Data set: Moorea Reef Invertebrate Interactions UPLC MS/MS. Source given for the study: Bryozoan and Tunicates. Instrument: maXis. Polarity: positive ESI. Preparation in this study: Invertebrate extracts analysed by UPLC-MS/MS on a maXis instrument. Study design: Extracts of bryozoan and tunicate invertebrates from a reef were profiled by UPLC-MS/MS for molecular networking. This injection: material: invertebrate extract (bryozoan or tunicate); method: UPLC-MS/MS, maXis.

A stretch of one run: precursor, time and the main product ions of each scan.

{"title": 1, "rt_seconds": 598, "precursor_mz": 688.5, "peak_list": [[66.9,331],[88.8,307],[145.1,313],[156.0,319],[184.1,999],[216.9,331],[311.3,780],[312.3,768],[313.3,319],[379.3,479],[576.4,319],[685.4,544],[688.5,384],[688.6,349]]}

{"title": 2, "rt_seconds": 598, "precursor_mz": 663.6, "peak_list": [[147.0,285],[159.0,331],[226.9,279],[227.2,305],[241.9,448],[285.2,370],[299.3,285],[311.3,616],[320.6,292],[339.3,292],[420.3,331],[565.5,292],[663.5,422],[663.6,999]]}

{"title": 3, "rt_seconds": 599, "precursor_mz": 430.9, "peak_list": [[91.0,369],[103.1,262],[126.8,276],[159.0,999],[178.1,298],[226.1,248],[226.9,326],[279.2,283],[299.1,333],[315.2,276],[328.6,262],[369.3,319],[429.4,319],[431.3,333]]}

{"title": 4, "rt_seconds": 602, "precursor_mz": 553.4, "peak_list": [[159.0,380],[216.9,578],[217.1,380],[225.1,355],[225.2,405],[312.3,487],[312.3,355],[313.2,735],[314.2,537],[324.4,471],[550.6,999],[551.4,421],[551.4,446],[553.7,446]]}

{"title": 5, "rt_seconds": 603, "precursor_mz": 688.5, "peak_list": [[79.0,241],[136.1,298],[149.1,265],[178.1,241],[183.5,260],[184.1,909],[227.0,317],[277.1,270],[311.3,999],[543.5,265],[547.5,308],[548.6,260],[685.4,298],[685.5,251]]}

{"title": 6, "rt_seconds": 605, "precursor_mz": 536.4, "peak_list": [[83.9,236],[107.1,259],[159.1,236],[161.1,264],[162.9,415],[171.1,368],[175.2,264],[177.0,221],[230.9,226],[235.2,254],[256.3,999],[311.3,240],[430.4,221],[536.4,221]]}

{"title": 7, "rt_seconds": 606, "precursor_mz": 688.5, "peak_list": [[93.3,309],[109.1,412],[121.1,371],[135.1,304],[184.1,999],[226.9,314],[311.3,963],[312.3,422],[364.3,237],[367.2,237],[378.3,242],[547.5,304],[629.7,247],[685.4,371]]}

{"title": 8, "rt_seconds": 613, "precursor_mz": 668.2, "peak_list": [[227.0,999],[248.2,555],[311.2,533],[311.3,500],[407.0,444],[430.9,466],[523.4,444],[566.9,511],[566.9,588],[634.9,455],[657.2,477],[665.5,533],[666.6,610],[668.2,577]]}

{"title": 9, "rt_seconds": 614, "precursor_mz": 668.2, "peak_list": [[159.0,422],[211.1,370],[227.0,921],[276.9,448],[311.3,482],[340.4,362],[362.9,999],[364.3,362],[393.0,474],[399.2,405],[601.5,646],[603.4,431],[664.6,362],[668.2,448]]}

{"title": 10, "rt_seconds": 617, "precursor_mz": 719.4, "peak_list": [[121.1,182],[164.0,342],[184.1,809],[227.0,581],[243.9,235],[311.9,198],[325.3,194],[417.4,198],[497.3,342],[647.6,281],[679.5,258],[717.4,289],[717.6,266],[719.4,999]]}

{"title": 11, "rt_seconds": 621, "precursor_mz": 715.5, "peak_list": [[101.4,388],[164.0,363],[184.1,999],[185.1,413],[227.0,726],[275.3,388],[340.3,371],[362.9,702],[530.5,380],[647.6,859],[648.6,545],[713.5,438],[713.6,479],[715.5,611]]}

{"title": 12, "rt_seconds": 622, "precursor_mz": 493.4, "peak_list": [[179.1,478],[193.1,436],[212.2,446],[267.2,521],[287.2,500],[312.9,457],[331.3,414],[357.1,531],[376.3,500],[381.3,563],[451.3,425],[490.3,404],[493.3,999],[493.4,489]]}

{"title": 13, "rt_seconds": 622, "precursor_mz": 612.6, "peak_list": [[76.1,45],[159.1,49],[264.2,60],[271.0,47],[284.3,98],[285.3,49],[291.2,49],[311.3,57],[312.3,45],[313.3,52],[328.3,72],[329.3,45],[382.4,48],[612.6,999]]}

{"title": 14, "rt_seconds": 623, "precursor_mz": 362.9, "peak_list": [[50.5,107],[91.0,104],[137.1,99],[159.0,999],[177.1,115],[179.0,120],[179.1,164],[193.1,117],[226.9,757],[243.1,143],[294.9,104],[295.1,130],[361.2,107],[363.3,128]]}

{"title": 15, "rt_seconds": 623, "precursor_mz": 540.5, "peak_list": [[70.0,403],[115.7,434],[135.0,418],[178.2,333],[237.1,356],[256.3,635],[257.3,689],[271.0,775],[273.2,457],[284.3,496],[285.3,341],[311.3,534],[532.5,488],[540.5,999]]}

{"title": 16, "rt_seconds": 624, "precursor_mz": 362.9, "peak_list": [[50.5,398],[71.9,292],[91.0,504],[120.1,345],[132.2,345],[159.0,999],[162.0,433],[162.0,477],[168.0,442],[214.1,310],[227.0,583],[267.1,424],[360.2,451],[361.2,318]]}

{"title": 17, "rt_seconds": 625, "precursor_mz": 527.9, "peak_list": [[122.0,225],[133.0,239],[186.6,296],[197.1,229],[215.2,296],[307.2,158],[325.1,186],[391.0,167],[431.9,177],[511.4,191],[524.5,430],[525.2,205],[525.8,392],[527.9,999]]}

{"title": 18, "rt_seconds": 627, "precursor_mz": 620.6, "peak_list": [[159.0,364],[196.1,250],[227.0,381],[268.3,254],[300.9,217],[336.3,876],[337.3,311],[339.3,225],[354.4,217],[584.9,242],[620.4,237],[620.6,999],[620.6,242],[620.9,323]]}

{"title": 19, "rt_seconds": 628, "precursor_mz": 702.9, "peak_list": [[91.0,63],[159.0,153],[162.1,51],[227.0,999],[294.9,148],[337.3,55],[362.9,300],[363.9,52],[430.9,153],[561.5,81],[563.5,112],[564.5,50],[700.6,98],[700.7,51]]}

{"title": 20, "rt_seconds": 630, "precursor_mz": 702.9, "peak_list": [[155.2,119],[159.0,525],[163.1,105],[184.1,237],[195.0,125],[227.0,999],[294.9,178],[323.3,176],[362.9,485],[402.7,118],[430.9,114],[509.5,103],[563.5,110],[702.6,103]]}

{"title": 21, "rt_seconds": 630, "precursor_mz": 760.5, "peak_list": [[159.0,265],[164.0,418],[184.1,999],[227.0,367],[276.3,268],[422.9,176],[703.5,191],[704.5,253],[705.5,265],[717.5,295],[757.6,373],[758.5,176],[760.5,462],[760.6,194]]}

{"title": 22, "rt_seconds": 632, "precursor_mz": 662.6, "peak_list": [[73.6,218],[159.0,166],[212.0,159],[227.0,170],[245.1,200],[263.1,178],[276.1,185],[309.3,163],[350.3,185],[596.5,170],[598.4,181],[659.6,270],[660.6,211],[662.6,999]]}

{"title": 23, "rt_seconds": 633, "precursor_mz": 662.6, "peak_list": [[116.1,341],[151.1,306],[169.0,260],[227.0,289],[242.5,260],[293.1,318],[311.3,399],[375.2,266],[459.1,277],[634.1,283],[656.3,266],[660.6,266],[662.5,341],[662.6,999]]}

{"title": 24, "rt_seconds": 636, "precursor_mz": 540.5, "peak_list": [[256.3,909],[257.3,324],[258.3,331],[271.0,282],[283.3,523],[311.3,289],[311.3,344],[312.3,503],[312.3,400],[536.0,303],[537.3,310],[538.1,303],[540.5,999],[540.8,372]]}

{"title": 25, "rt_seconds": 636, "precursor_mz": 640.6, "peak_list": [[97.1,260],[156.1,276],[255.1,255],[282.3,999],[290.3,255],[449.3,297],[597.0,260],[620.4,323],[622.6,276],[623.6,572],[624.6,427],[638.6,437],[640.5,432],[640.6,255]]}

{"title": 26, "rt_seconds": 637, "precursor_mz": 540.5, "peak_list": [[62.7,360],[142.9,292],[159.0,273],[203.0,261],[243.9,261],[256.3,906],[257.3,348],[284.3,670],[291.3,310],[311.3,974],[312.3,273],[471.4,354],[499.2,279],[540.5,999]]}

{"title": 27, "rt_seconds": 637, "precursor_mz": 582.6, "peak_list": [[153.1,257],[174.9,263],[207.0,297],[226.9,257],[256.3,274],[271.2,263],[283.3,405],[283.4,263],[292.2,331],[297.3,508],[311.3,999],[312.3,360],[312.3,268],[582.6,976]]}

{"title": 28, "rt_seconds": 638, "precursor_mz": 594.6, "peak_list": [[99.3,139],[123.0,173],[159.0,137],[256.0,137],[263.2,173],[277.2,132],[283.3,692],[338.3,658],[339.3,191],[358.9,145],[552.4,139],[591.4,150],[592.5,168],[594.6,999]]}

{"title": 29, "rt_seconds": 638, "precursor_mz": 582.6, "peak_list": [[141.1,347],[205.4,312],[226.9,361],[244.9,354],[284.3,340],[297.3,319],[298.3,645],[299.3,340],[304.8,319],[311.3,999],[312.3,562],[312.3,520],[316.3,333],[582.6,971]]}

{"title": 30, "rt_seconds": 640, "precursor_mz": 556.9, "peak_list": [[72.8,429],[139.4,326],[159.0,348],[216.9,747],[226.9,518],[228.0,496],[237.0,326],[368.2,326],[495.4,296],[501.4,422],[522.8,363],[553.4,326],[556.5,340],[556.9,999]]}

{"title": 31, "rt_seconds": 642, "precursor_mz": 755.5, "peak_list": [[157.0,116],[180.0,110],[184.1,475],[208.0,112],[226.9,180],[614.4,118],[617.5,114],[619.5,999],[620.5,747],[621.5,114],[622.5,164],[692.6,125],[698.4,120],[753.6,160]]}

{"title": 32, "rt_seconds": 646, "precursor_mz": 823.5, "peak_list": [[113.5,112],[128.2,102],[159.0,479],[161.0,112],[164.0,91],[227.0,999],[238.1,99],[308.6,97],[385.0,116],[544.9,97],[767.5,151],[804.6,207],[805.6,100],[821.6,189]]}

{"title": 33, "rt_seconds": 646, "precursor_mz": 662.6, "peak_list": [[159.1,304],[181.2,258],[196.0,287],[226.9,413],[284.3,276],[300.3,339],[311.3,247],[339.5,281],[495.3,258],[529.3,356],[649.4,339],[659.4,258],[662.3,287],[662.6,999]]}

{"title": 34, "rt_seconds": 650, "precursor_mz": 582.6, "peak_list": [[72.2,291],[127.6,303],[181.1,297],[227.0,645],[283.3,519],[283.3,285],[298.3,502],[311.3,662],[312.3,525],[312.3,485],[317.2,365],[337.2,303],[451.2,360],[582.6,999]]}

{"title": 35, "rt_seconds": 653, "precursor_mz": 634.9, "peak_list": [[135.7,54],[159.0,241],[227.0,999],[228.0,129],[292.3,65],[294.9,79],[362.9,54],[362.9,55],[365.2,64],[378.3,55],[516.9,70],[631.6,54],[632.6,93],[634.6,85]]}

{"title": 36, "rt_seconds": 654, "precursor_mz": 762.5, "peak_list": [[88.9,65],[145.1,75],[164.0,63],[166.1,60],[184.1,999],[293.3,67],[343.2,61],[423.2,74],[599.5,64],[620.5,75],[717.5,75],[760.5,75],[762.5,79],[762.6,77]]}

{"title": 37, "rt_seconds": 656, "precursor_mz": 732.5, "peak_list": [[56.0,203],[84.9,225],[147.0,441],[149.0,264],[155.0,229],[184.1,627],[226.9,203],[340.3,260],[480.8,203],[638.9,212],[670.5,277],[728.5,203],[730.6,208],[732.5,999]]}

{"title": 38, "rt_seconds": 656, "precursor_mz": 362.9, "peak_list": [[90.6,126],[91.0,96],[159.0,999],[215.3,148],[223.1,128],[227.0,295],[237.1,98],[334.2,98],[342.5,98],[360.2,130],[361.2,106],[361.2,111],[361.3,115],[363.2,115]]}

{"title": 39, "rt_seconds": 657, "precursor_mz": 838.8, "peak_list": [[176.0,108],[184.1,110],[226.9,711],[280.7,104],[294.9,226],[337.7,110],[362.9,759],[366.9,106],[430.9,999],[431.9,128],[498.9,142],[566.9,254],[767.5,134],[835.7,114]]}

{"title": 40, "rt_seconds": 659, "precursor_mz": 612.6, "peak_list": [[72.3,354],[135.0,298],[181.1,502],[283.3,447],[305.2,335],[313.3,285],[313.3,335],[317.1,341],[342.3,335],[356.1,440],[362.9,354],[430.9,279],[612.5,372],[612.6,999]]}

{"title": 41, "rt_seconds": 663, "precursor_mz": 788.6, "peak_list": [[122.1,151],[184.1,447],[226.9,433],[362.9,202],[583.5,236],[605.5,276],[607.5,199],[727.5,211],[729.5,999],[730.5,367],[731.5,788],[732.5,660],[732.6,188],[788.6,973]]}

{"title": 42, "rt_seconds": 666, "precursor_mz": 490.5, "peak_list": [[123.0,341],[159.0,256],[163.0,305],[172.1,231],[226.9,256],[249.2,238],[263.0,262],[305.0,292],[321.2,299],[350.3,225],[378.2,317],[416.2,244],[488.4,238],[490.5,999]]}

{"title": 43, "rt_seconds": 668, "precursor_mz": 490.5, "peak_list": [[139.3,315],[148.0,277],[159.0,338],[218.9,277],[230.9,315],[275.1,361],[278.8,323],[294.9,353],[315.5,284],[321.1,392],[331.6,307],[424.2,338],[488.3,500],[490.5,999]]}

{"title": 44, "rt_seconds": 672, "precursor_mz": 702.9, "peak_list": [[53.9,93],[184.1,185],[226.9,999],[229.0,144],[294.9,135],[362.9,265],[363.0,82],[403.2,75],[430.9,124],[508.5,88],[551.3,121],[563.5,159],[566.9,93],[607.4,96]]}

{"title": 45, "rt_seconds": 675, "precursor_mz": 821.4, "peak_list": [[145.1,577],[157.4,379],[162.1,397],[164.0,379],[184.1,999],[185.1,552],[226.9,540],[253.2,397],[410.3,459],[425.3,397],[430.9,459],[685.4,707],[686.4,677],[804.5,478]]}

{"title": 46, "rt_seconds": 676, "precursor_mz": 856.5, "peak_list": [[175.0,348],[192.2,266],[227.0,374],[362.9,236],[374.1,307],[446.9,292],[447.9,256],[685.4,307],[748.9,251],[788.5,779],[789.6,620],[790.6,999],[791.6,241],[856.4,241]]}

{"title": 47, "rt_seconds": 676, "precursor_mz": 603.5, "peak_list": [[62.8,414],[70.1,535],[135.0,504],[150.1,414],[159.0,454],[164.1,454],[182.1,464],[226.9,848],[329.2,444],[347.2,444],[362.9,414],[402.3,454],[600.7,424],[603.5,999]]}

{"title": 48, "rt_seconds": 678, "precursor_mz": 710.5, "peak_list": [[164.0,923],[233.2,315],[275.3,321],[337.3,678],[495.3,333],[569.5,391],[607.4,871],[608.4,380],[645.5,637],[647.6,579],[663.5,579],[667.5,999],[668.5,777],[710.5,853]]}

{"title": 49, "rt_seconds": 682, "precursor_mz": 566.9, "peak_list": [[50.8,61],[150.2,46],[159.0,182],[226.9,999],[228.0,53],[276.2,44],[284.3,58],[311.3,103],[312.3,75],[500.4,44],[563.4,46],[564.4,46],[565.3,46],[565.3,71]]}

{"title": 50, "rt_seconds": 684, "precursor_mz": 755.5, "peak_list": [[68.2,176],[138.1,183],[184.1,372],[185.1,256],[226.9,206],[267.2,169],[281.1,179],[359.3,173],[461.2,176],[619.5,999],[619.6,229],[620.5,438],[621.5,209],[755.7,275]]}

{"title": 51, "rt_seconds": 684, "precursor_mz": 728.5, "peak_list": [[154.8,168],[181.6,123],[184.1,267],[619.5,146],[669.3,119],[669.4,224],[685.4,999],[686.4,493],[687.4,177],[687.5,159],[714.9,128],[725.4,123],[725.7,130],[728.4,114]]}

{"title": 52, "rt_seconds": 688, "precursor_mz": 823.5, "peak_list": [[135.1,264],[173.1,181],[181.3,178],[184.1,323],[226.9,999],[256.3,224],[304.2,175],[334.3,224],[420.9,200],[430.9,181],[501.4,184],[754.5,175],[819.6,200],[821.6,246]]}

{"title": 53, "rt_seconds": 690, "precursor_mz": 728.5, "peak_list": [[89.3,207],[121.5,166],[147.0,302],[184.1,221],[246.5,180],[363.3,170],[432.3,197],[545.5,401],[669.5,238],[685.4,999],[686.4,265],[725.6,170],[725.7,173],[728.5,221]]}

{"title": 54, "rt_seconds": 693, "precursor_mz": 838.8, "peak_list": [[96.8,127],[187.6,109],[227.0,751],[246.3,107],[294.9,143],[300.8,121],[358.0,127],[362.9,869],[430.9,999],[432.9,141],[498.9,178],[619.5,127],[767.5,157],[835.5,105]]}

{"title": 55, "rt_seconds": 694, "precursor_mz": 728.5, "peak_list": [[95.1,256],[107.1,269],[147.0,999],[157.6,252],[184.1,352],[227.0,313],[280.3,282],[523.5,291],[545.5,278],[609.0,256],[670.4,300],[685.4,708],[686.4,404],[728.5,278]]}

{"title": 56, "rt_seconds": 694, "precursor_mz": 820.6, "peak_list": [[129.1,215],[145.1,211],[158.0,331],[159.0,822],[184.1,392],[221.0,224],[227.0,999],[252.2,207],[404.3,220],[618.9,220],[754.5,207],[817.6,362],[818.6,215],[820.6,250]]}

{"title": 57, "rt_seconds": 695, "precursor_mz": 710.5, "peak_list": [[97.1,366],[164.0,784],[165.5,320],[184.1,999],[185.1,500],[220.8,343],[227.0,424],[413.2,354],[645.5,372],[667.5,540],[668.5,482],[707.5,389],[710.5,540],[710.6,378]]}

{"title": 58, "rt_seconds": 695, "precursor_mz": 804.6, "peak_list": [[153.4,284],[175.2,328],[227.0,999],[265.2,251],[430.9,584],[431.0,289],[498.9,437],[550.2,262],[566.9,322],[785.3,333],[801.5,306],[801.6,311],[802.6,650],[804.6,764]]}

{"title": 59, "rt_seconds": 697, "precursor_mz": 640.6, "peak_list": [[147.0,165],[159.0,177],[227.0,414],[229.0,162],[283.3,192],[284.3,141],[284.3,165],[311.3,165],[339.3,144],[356.3,321],[416.4,168],[579.4,171],[606.4,156],[640.6,999]]}

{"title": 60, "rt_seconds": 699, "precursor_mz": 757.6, "peak_list": [[134.1,276],[159.0,414],[184.1,386],[195.0,309],[218.9,403],[226.9,999],[279.3,265],[360.2,260],[362.9,386],[379.3,309],[754.5,381],[757.5,375],[757.6,409],[757.7,304]]}

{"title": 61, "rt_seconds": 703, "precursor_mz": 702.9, "peak_list": [[99.4,55],[119.4,50],[150.2,68],[159.0,116],[184.1,257],[215.0,59],[226.5,51],[227.0,999],[294.9,194],[362.9,330],[363.9,65],[430.9,161],[437.2,53],[514.2,53]]}

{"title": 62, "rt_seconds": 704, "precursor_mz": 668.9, "peak_list": [[159.0,286],[227.0,553],[276.9,223],[283.3,238],[289.2,247],[311.3,437],[362.9,611],[430.9,315],[602.5,223],[665.5,296],[665.6,325],[666.6,354],[667.1,296],[668.6,999]]}

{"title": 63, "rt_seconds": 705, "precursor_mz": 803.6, "peak_list": [[184.1,439],[227.0,999],[242.9,383],[362.9,370],[458.3,495],[498.9,263],[732.5,310],[742.5,271],[745.5,258],[799.8,258],[800.6,280],[801.6,379],[801.6,267],[803.6,379]]}

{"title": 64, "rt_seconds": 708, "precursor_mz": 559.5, "peak_list": [[91.4,330],[113.1,403],[159.0,516],[208.9,346],[226.9,411],[230.9,306],[298.9,500],[358.1,411],[393.2,322],[413.3,338],[525.4,338],[557.2,346],[559.4,314],[559.5,999]]}

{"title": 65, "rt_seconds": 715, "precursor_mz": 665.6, "peak_list": [[159.0,430],[186.8,266],[226.9,969],[244.2,297],[279.8,266],[283.3,520],[311.0,303],[311.3,388],[312.3,272],[329.2,303],[362.9,315],[663.4,285],[665.5,781],[665.6,999]]}

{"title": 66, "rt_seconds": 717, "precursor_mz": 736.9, "peak_list": [[164.0,354],[215.1,443],[226.9,999],[269.2,411],[332.9,451],[361.3,354],[362.9,774],[422.3,338],[430.9,540],[515.6,435],[702.9,443],[702.9,419],[734.6,669],[736.5,540]]}

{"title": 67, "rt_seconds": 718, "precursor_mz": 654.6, "peak_list": [[159.0,238],[177.0,254],[226.9,999],[242.9,223],[265.2,243],[295.0,243],[312.3,233],[315.1,223],[336.9,233],[354.4,309],[631.4,269],[636.6,279],[637.6,249],[654.6,330]]}

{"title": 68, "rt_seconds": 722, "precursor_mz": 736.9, "peak_list": [[107.8,530],[155.2,428],[164.0,418],[184.1,428],[226.9,999],[274.1,489],[362.9,448],[490.9,479],[566.9,754],[599.5,774],[615.2,428],[703.4,510],[734.5,489],[736.5,754]]}

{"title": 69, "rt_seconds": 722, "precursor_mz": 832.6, "peak_list": [[185.1,283],[226.9,999],[267.2,289],[295.0,289],[334.2,295],[354.9,352],[362.9,440],[430.9,528],[434.9,314],[498.9,459],[570.9,320],[592.9,320],[766.5,528],[829.6,371]]}

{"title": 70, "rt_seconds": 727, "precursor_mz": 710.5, "peak_list": [[101.2,396],[164.0,586],[170.1,405],[184.1,999],[226.9,619],[277.1,438],[328.9,380],[447.9,405],[549.5,388],[629.6,388],[644.6,454],[667.5,471],[707.5,405],[710.5,578]]}

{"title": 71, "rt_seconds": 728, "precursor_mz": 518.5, "peak_list": [[60.3,229],[156.7,271],[159.0,554],[168.0,337],[176.0,277],[227.0,427],[432.8,241],[450.4,253],[471.3,337],[477.8,253],[516.4,241],[518.3,277],[518.5,999],[518.8,283]]}

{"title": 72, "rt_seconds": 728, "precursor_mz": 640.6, "peak_list": [[121.0,125],[226.9,187],[228.0,143],[228.3,120],[284.3,128],[285.1,123],[301.2,118],[311.3,146],[311.4,115],[312.3,369],[314.3,110],[366.9,128],[637.5,110],[640.6,999]]}

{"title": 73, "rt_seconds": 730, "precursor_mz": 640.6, "peak_list": [[133.1,179],[159.0,187],[198.5,194],[224.6,212],[227.0,380],[227.0,245],[243.9,465],[283.3,296],[311.3,256],[313.3,179],[362.0,179],[370.8,183],[607.4,205],[640.6,999]]}

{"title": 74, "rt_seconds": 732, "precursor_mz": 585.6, "peak_list": [[159.0,344],[187.8,338],[227.0,999],[227.0,386],[228.0,379],[242.9,386],[283.3,296],[463.4,317],[506.9,420],[518.5,565],[527.5,303],[583.3,379],[583.4,317],[585.6,930]]}

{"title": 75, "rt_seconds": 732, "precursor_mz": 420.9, "peak_list": [[115.2,538],[130.0,471],[159.0,624],[195.1,451],[227.0,432],[251.2,442],[253.1,519],[307.2,461],[353.3,442],[361.2,451],[418.3,500],[419.2,471],[421.2,999],[421.3,605]]}

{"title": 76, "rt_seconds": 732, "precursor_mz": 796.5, "peak_list": [[76.2,274],[175.1,259],[184.1,999],[184.3,284],[226.9,299],[259.9,249],[525.3,284],[670.5,314],[728.5,583],[729.5,340],[730.5,320],[732.5,340],[742.5,289],[796.5,284]]}

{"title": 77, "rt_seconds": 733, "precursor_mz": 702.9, "peak_list": [[131.3,42],[159.0,69],[184.1,172],[190.4,46],[213.0,45],[227.0,999],[294.9,129],[362.9,566],[393.1,45],[430.9,142],[431.9,50],[498.9,59],[633.5,46],[676.9,43]]}

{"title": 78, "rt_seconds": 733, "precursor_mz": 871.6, "peak_list": [[91.0,331],[109.9,370],[177.2,397],[226.9,688],[430.9,529],[570.9,457],[599.2,370],[702.9,450],[732.5,450],[788.5,370],[801.6,430],[804.6,529],[809.6,364],[871.6,999]]}

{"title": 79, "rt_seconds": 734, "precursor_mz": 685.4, "peak_list": [[211.1,285],[226.9,554],[233.2,264],[237.2,456],[268.6,254],[311.3,445],[325.3,487],[579.6,233],[619.5,233],[621.5,259],[683.6,316],[683.7,388],[685.4,999],[685.6,528]]}

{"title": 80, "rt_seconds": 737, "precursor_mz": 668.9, "peak_list": [[94.8,220],[226.9,999],[294.9,174],[362.9,251],[387.1,208],[430.9,259],[433.0,177],[457.3,181],[498.9,297],[535.9,166],[634.9,340],[666.4,363],[666.6,370],[668.6,220]]}

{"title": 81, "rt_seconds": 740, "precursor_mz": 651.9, "peak_list": [[159.0,324],[221.1,338],[227.0,999],[228.0,277],[242.9,419],[244.0,290],[256.0,310],[313.0,324],[322.2,277],[409.9,270],[493.3,310],[589.5,317],[594.3,297],[649.3,283]]}

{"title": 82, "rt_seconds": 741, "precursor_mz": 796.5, "peak_list": [[53.3,296],[159.0,290],[184.1,913],[209.0,364],[216.4,327],[227.0,999],[430.9,321],[632.0,296],[634.9,358],[728.5,376],[728.5,419],[760.9,345],[794.6,321],[796.5,481]]}

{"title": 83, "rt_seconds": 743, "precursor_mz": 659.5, "peak_list": [[236.1,79],[289.1,77],[371.2,71],[404.9,81],[530.4,68],[532.5,70],[570.9,71],[575.4,79],[591.5,999],[592.5,156],[593.5,71],[657.5,70],[657.6,107],[659.6,77]]}

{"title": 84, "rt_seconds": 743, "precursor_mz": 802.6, "peak_list": [[216.7,348],[227.0,999],[362.9,393],[430.9,387],[618.5,316],[621.5,464],[702.9,322],[741.5,548],[742.5,425],[743.5,554],[745.5,702],[746.5,490],[800.7,432],[802.6,432]]}

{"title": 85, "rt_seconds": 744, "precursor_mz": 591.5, "peak_list": [[216.9,56],[256.0,45],[293.2,65],[302.2,43],[312.3,65],[386.2,45],[458.3,49],[541.7,45],[556.8,45],[589.4,43],[589.5,56],[591.3,50],[591.4,77],[591.5,999]]}

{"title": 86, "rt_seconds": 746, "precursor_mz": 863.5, "peak_list": [[55.6,55],[107.2,65],[121.1,58],[135.8,55],[159.0,156],[227.0,999],[266.2,53],[362.9,54],[590.5,52],[592.5,54],[770.8,54],[796.5,108],[797.5,60],[859.6,65]]}

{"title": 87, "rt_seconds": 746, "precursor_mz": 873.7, "peak_list": [[194.1,410],[227.0,999],[253.1,380],[287.1,341],[305.1,410],[305.2,387],[361.3,441],[405.3,449],[423.3,418],[432.9,356],[634.9,341],[802.6,519],[870.7,457],[873.7,859]]}

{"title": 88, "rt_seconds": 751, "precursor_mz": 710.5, "peak_list": [[157.1,252],[164.0,338],[184.1,438],[216.9,312],[219.2,334],[227.0,999],[293.3,308],[356.3,204],[362.9,264],[401.3,215],[667.5,386],[668.5,349],[668.5,204],[710.5,320]]}

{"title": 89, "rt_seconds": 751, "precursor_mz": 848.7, "peak_list": [[183.1,404],[226.9,999],[279.2,404],[440.3,507],[498.9,411],[500.4,580],[501.4,521],[756.6,404],[788.6,433],[803.5,411],[844.7,507],[845.6,639],[846.6,683],[848.7,470]]}

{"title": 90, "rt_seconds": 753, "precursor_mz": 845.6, "peak_list": [[60.5,291],[123.1,296],[186.1,296],[201.2,274],[226.9,521],[241.2,307],[362.9,401],[430.9,642],[500.4,587],[556.8,280],[829.8,274],[842.6,285],[843.6,285],[845.6,999]]}

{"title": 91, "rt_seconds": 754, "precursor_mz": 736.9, "peak_list": [[101.1,367],[227.0,866],[341.6,297],[361.3,303],[362.9,519],[378.3,329],[411.2,335],[430.9,999],[514.9,335],[566.9,373],[599.5,367],[634.9,405],[634.9,310],[736.5,360]]}
